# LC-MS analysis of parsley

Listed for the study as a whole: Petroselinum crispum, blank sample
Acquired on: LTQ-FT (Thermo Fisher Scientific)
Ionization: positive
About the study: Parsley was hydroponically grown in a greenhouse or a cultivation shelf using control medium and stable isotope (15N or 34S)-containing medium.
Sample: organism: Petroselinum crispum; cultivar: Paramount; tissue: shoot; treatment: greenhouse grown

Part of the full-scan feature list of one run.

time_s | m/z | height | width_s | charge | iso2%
720 | 649.9768 | 1.1e5 | 11 | - | -
720 | 613.8686 | 8.5e4 | 11 | - | -
720 | 690.5978 | 7.6e4 | 19 | - | -
720 | 480.4221 | 6.9e4 | 15 | - | -
720 | 552.4834 | 6.4e4 | 5 | - | -
720 | 502.2585 | 3.2e4 | 17 | - | -
720 | 356.4455 | 2.9e4 | 15 | - | -
722 | 491.2078 | 9.0e4 | 8 | - | -
724 | 504.1553 | 9.0e4 | 9 | - | -
724 | 295.1131 | 8.0e4 | 8 | - | -
724 | 388.1443 | 7.1e4 | 8 | - | -
724 | 418.1548 | 6.2e4 | 9 | - | -
724 | 386.1284 | 3.4e4 | 12 | - | -
724 | 844.0869 | 3.1e4 | 22 | - | -
724 | 334.8469 | 3.0e4 | 9 | - | -
726 | 581.5900 | 1.2e5 | 21 | - | -
726 | 526.1988 | 1.1e5 | 11 | - | -
726 | 552.5083 | 6.7e4 | 8 | - | -
726 | 381.0458 | 3.2e4 | 22 | - | -
726 | 334.8582 | 2.9e4 | 14 | - | -
728 | 328.1231 | 7.7e4 | 9 | - | -
728 | 1104.9930 | 6.5e4 | 12 | - | -
728 | 409.2677 | 4.3e4 | 18 | - | -
728 | 356.4603 | 4.1e4 | 28 | - | -
728 | 358.1338 | 3.8e4 | 7 | - | -
728 | 334.8547 | 3.8e4 | 9 | - | -
728 | 183.0854 | 3.2e4 | 7 | - | -
728 | 315.7220 | 3.0e4 | 8 | - | -
729 | 148.0607 | 1.2e5 | 10 | 1 | -
729 | 480.4563 | 5.4e4 | 7 | - | -
729 | 325.1120 | 5.1e4 | 8 | - | -
729 | 343.1229 | 3.8e4 | 7 | - | -
729 | 409.2738 | 3.4e4 | 14 | - | -
731 | 650.0146 | 7.9e4 | 8 | - | -
731 | 526.2060 | 7.3e4 | 10 | - | -
731 | 221.0408 | 7.0e4 | 10 | - | -
731 | 690.6385 | 5.2e4 | 12 | - | -
731 | 850.0162 | 3.9e4 | 14 | - | -
731 | 442.0158 | 3.0e4 | 27 | - | -
733 | 309.1289 | 6.6e4 | 14 | - | -
733 | 581.6079 | 5.8e4 | 12 | - | -
733 | 526.2173 | 4.8e4 | 16 | - | -
733 | 526.2237 | 4.3e4 | 8 | - | -
734 | 520.1862 | 4.5e4 | 18 | - | -
734 | 442.0107 | 3.2e4 | 7 | - | -
736 | 526.1913 | 8.5e4 | 9 | - | -
736 | 360.1490 | 3.8e4 | 7 | - | -
738 | 613.8886 | 7.0e4 | 5 | - | -
738 | 736.6624 | 6.7e4 | 5 | - | -
738 | 480.4365 | 5.5e4 | 9 | - | -
738 | 552.5019 | 5.4e4 | 10 | - | -
738 | 849.9901 | 4.3e4 | 13 | - | -
738 | 442.0025 | 4.0e4 | 9 | - | -
738 | 789.2792 | 3.2e4 | 7 | - | -
738 | 409.2612 | 3.2e4 | 20 | - | -
738 | 502.2752 | 3.0e4 | 12 | - | -
740 | 200.1126 | 7.9e4 | 15 | - | -
740 | 242.1230 | 6.9e4 | 15 | - | -
740 | 184.0892 | 5.6e4 | 25 | - | -
740 | 266.1231 | 4.8e4 | 21 | - | -
740 | 363.1490 | 3.2e4 | 22 | - | -
742 | 362.1650 | 1.3e5 | 8 | - | -
742 | 413.1050 | 5.0e4 | 9 | - | -
742 | 526.1602 | 4.8e4 | 11 | - | -
742 | 411.0893 | 4.5e4 | 11 | - | -
742 | 581.5450 | 4.4e4 | 17 | - | -
742 | 757.2361 | 4.2e4 | 10 | - | -
742 | 755.2199 | 3.4e4 | 11 | - | -
742 | 849.9652 | 3.4e4 | 11 | - | -
744 | 480.4145 | 6.8e4 | 8 | - | -
744 | 690.5934 | 6.3e4 | 15 | - | -
744 | 200.1120 | 5.8e4 | 14 | - | -
745 | 727.2252 | 1.3e5 | 10 | 1 | -
745 | 581.5566 | 1.0e5 | 12 | - | -
745 | 526.1712 | 9.6e4 | 12 | - | -
745 | 725.2102 | 9.1e4 | 18 | 1 | -
745 | 649.9727 | 8.8e4 | 10 | - | -
745 | 200.1128 | 8.4e4 | 12 | - | -
745 | 480.4220 | 7.1e4 | 13 | - | -
745 | 613.8644 | 6.8e4 | 10 | - | -
745 | 736.6389 | 5.5e4 | 17 | - | -
745 | 552.4832 | 4.8e4 | 13 | - | -
745 | 441.9901 | 4.4e4 | 15 | - | -
745 | 706.2966 | 4.2e4 | 12 | - | -
745 | 409.2484 | 3.4e4 | 8 | - | -
747 | 249.0369 | 5.4e4 | 14 | - | -
747 | 690.6121 | 4.7e4 | 8 | - | -
747 | 704.2806 | 4.5e4 | 16 | - | -
747 | 480.4313 | 4.0e4 | 8 | - | -
747 | 204.0862 | 3.8e4 | 18 | - | -
747 | 281.0629 | 3.0e4 | 25 | - | -
749 | 866.3337 | 1.1e5 | 14 | 1 | -
749 | 219.0265 | 9.5e4 | 12 | - | -
749 | 649.9853 | 8.8e4 | 14 | - | -
749 | 480.4249 | 6.5e4 | 6 | - | -
749 | 849.9733 | 4.1e4 | 8 | - | -
749 | 310.1130 | 2.9e4 | 10 | - | -
749 | 225.0963 | 2.9e4 | 12 | - | -
749 | 386.1652 | 2.8e4 | 10 | - | -
751 | 1026.3697 | 1.0e5 | 12 | 1 | -
751 | 669.2440 | 8.7e4 | 14 | 1 | -
751 | 723.1946 | 7.0e4 | 16 | - | -
751 | 736.6482 | 6.8e4 | 8 | - | -
751 | 219.0256 | 6.0e4 | 24 | - | -
751 | 705.1838 | 5.0e4 | 12 | - | -
751 | 204.0866 | 4.3e4 | 21 | - | -
751 | 920.7974 | 3.6e4 | 16 | - | -
751 | 684.2540 | 3.3e4 | 8 | 1 | -
753 | 885.2463 | 1.3e5 | 16 | 1 | -
753 | 505.1757 | 1.3e5 | 12 | 1 | -
753 | 343.1232 | 1.0e5 | 16 | - | -
753 | 360.1496 | 9.0e4 | 18 | - | -
753 | 526.2005 | 7.8e4 | 14 | - | -
753 | 864.3173 | 7.8e4 | 14 | 1 | -
753 | 487.1653 | 7.5e4 | 12 | - | -
753 | 613.8952 | 5.5e4 | 8 | - | -
753 | 736.6729 | 5.1e4 | 12 | - | -
753 | 480.4465 | 5.1e4 | 14 | - | -
753 | 552.5082 | 4.9e4 | 8 | - | -
753 | 638.2128 | 3.7e4 | 16 | - | -
753 | 441.0997 | 3.6e4 | 17 | - | -
753 | 442.0088 | 3.4e4 | 10 | - | -
753 | 543.1201 | 2.9e4 | 14 | - | -
753 | 355.1230 | 2.9e4 | 8 | - | -
753 | 702.2648 | 2.9e4 | 14 | - | -
755 | 681.2296 | 9.9e4 | 15 | 1 | -
755 | 651.2443 | 4.4e4 | 17 | 1 | -
755 | 552.5149 | 3.6e4 | 8 | - | -
757 | 332.1547 | 3.8e4 | 8 | - | -
759 | 659.2594 | 6.9e4 | 11 | 1 | -
759 | 581.5971 | 6.3e4 | 15 | - | -
759 | 613.9057 | 4.6e4 | 15 | - | -
759 | 857.2522 | 4.4e4 | 15 | - | -
759 | 736.6857 | 4.4e4 | 15 | - | -
759 | 480.4527 | 4.3e4 | 15 | - | -
759 | 521.1933 | 4.1e4 | 17 | - | -
759 | 462.1812 | 3.1e4 | 17 | - | -
759 | 249.0369 | 2.9e4 | 11 | - | -
761 | 315.1283 | 7.4e4 | 17 | - | -
761 | 629.2487 | 3.5e4 | 11 | - | -
763 | 353.0840 | 1.2e5 | 17 | 1 | 8
763 | 526.2089 | 6.1e4 | 11 | - | -
763 | 1189.4312 | 4.9e4 | 14 | 1 | -
763 | 1381.2326 | 3.8e4 | 19 | - | -
763 | 690.6389 | 3.7e4 | 13 | - | -
763 | 695.1995 | 3.2e4 | 20 | - | -
766 | 736.6618 | 2.7e4 | 18 | - | -
768 | 351.0684 | 8.9e4 | 7 | - | -
768 | 665.2602 | 4.2e4 | 9 | - | -
768 | 505.2234 | 2.7e4 | 9 | - | -
770 | 330.1391 | 5.5e4 | 9 | - | -
770 | 323.0737 | 5.4e4 | 10 | - | -
770 | 651.2443 | 4.4e4 | 9 | - | -
770 | 473.1971 | 3.5e4 | 7 | - | -
772 | 693.1837 | 7.1e4 | 9 | - | -
772 | 665.1892 | 3.2e4 | 12 | 1 | -
772 | 672.2540 | 3.1e4 | 5 | - | -
772 | 445.2020 | 2.7e4 | 7 | - | -
773 | 503.2079 | 1.2e5 | 10 | 1 | -
773 | 519.1774 | 4.4e4 | 10 | - | -
773 | 446.1864 | 3.6e4 | 12 | - | -
773 | 285.1176 | 3.0e4 | 12 | - | -
773 | 295.1021 | 2.7e4 | 16 | - | -
775 | 618.2344 | 1.1e5 | 9 | 1 | -
775 | 581.5584 | 6.2e4 | 9 | - | -
775 | 526.1735 | 5.6e4 | 11 | - | -
775 | 613.8654 | 4.3e4 | 11 | - | -
775 | 361.1525 | 4.2e4 | 9 | - | -
775 | 480.4205 | 4.2e4 | 16 | - | -
775 | 783.2164 | 3.4e4 | 7 | - | -
775 | 225.0968 | 3.3e4 | 14 | - | -
775 | 690.5933 | 3.1e4 | 12 | - | -
777 | 276.1187 | 1.1e5 | 11 | 1 | -
777 | 526.2089 | 5.2e4 | 20 | - | -
779 | 289.0912 | 7.9e4 | 11 | - | -
779 | 325.1046 | 3.6e4 | 19 | - | -
779 | 1047.3007 | 3.5e4 | 26 | - | -
781 | 581.5763 | 6.3e4 | 17 | - | -
781 | 649.9949 | 5.7e4 | 24 | - | -
781 | 361.1338 | 4.9e4 | 19 | - | -
781 | 613.8845 | 4.6e4 | 16 | - | -
781 | 736.6564 | 4.1e4 | 9 | - | -
781 | 480.4343 | 3.8e4 | 17 | - | -
781 | 1104.9719 | 3.8e4 | 29 | - | -
781 | 552.4985 | 3.4e4 | 17 | - | -
781 | 1369.4691 | 3.4e4 | 21 | 1 | -
781 | 867.2362 | 3.3e4 | 22 | - | -
781 | 442.0004 | 3.1e4 | 20 | - | -
781 | 1028.3584 | 3.0e4 | 21 | - | -
781 | 1004.5185 | 2.8e4 | 13 | - | -
782 | 526.1892 | 5.5e4 | 13 | - | -
782 | 687.1738 | 5.3e4 | 17 | 1 | -
782 | 690.6179 | 3.8e4 | 17 | - | -
784 | 289.0916 | 1.0e5 | 13 | - | -
784 | 847.2922 | 5.1e4 | 21 | 1 | -
784 | 307.1021 | 4.2e4 | 15 | - | -
784 | 846.3074 | 2.9e4 | 22 | - | -
784 | 829.2821 | 2.8e4 | 17 | 1 | -
786 | 363.0685 | 1.1e5 | 13 | - | -
786 | 504.1921 | 9.3e4 | 19 | 1 | -
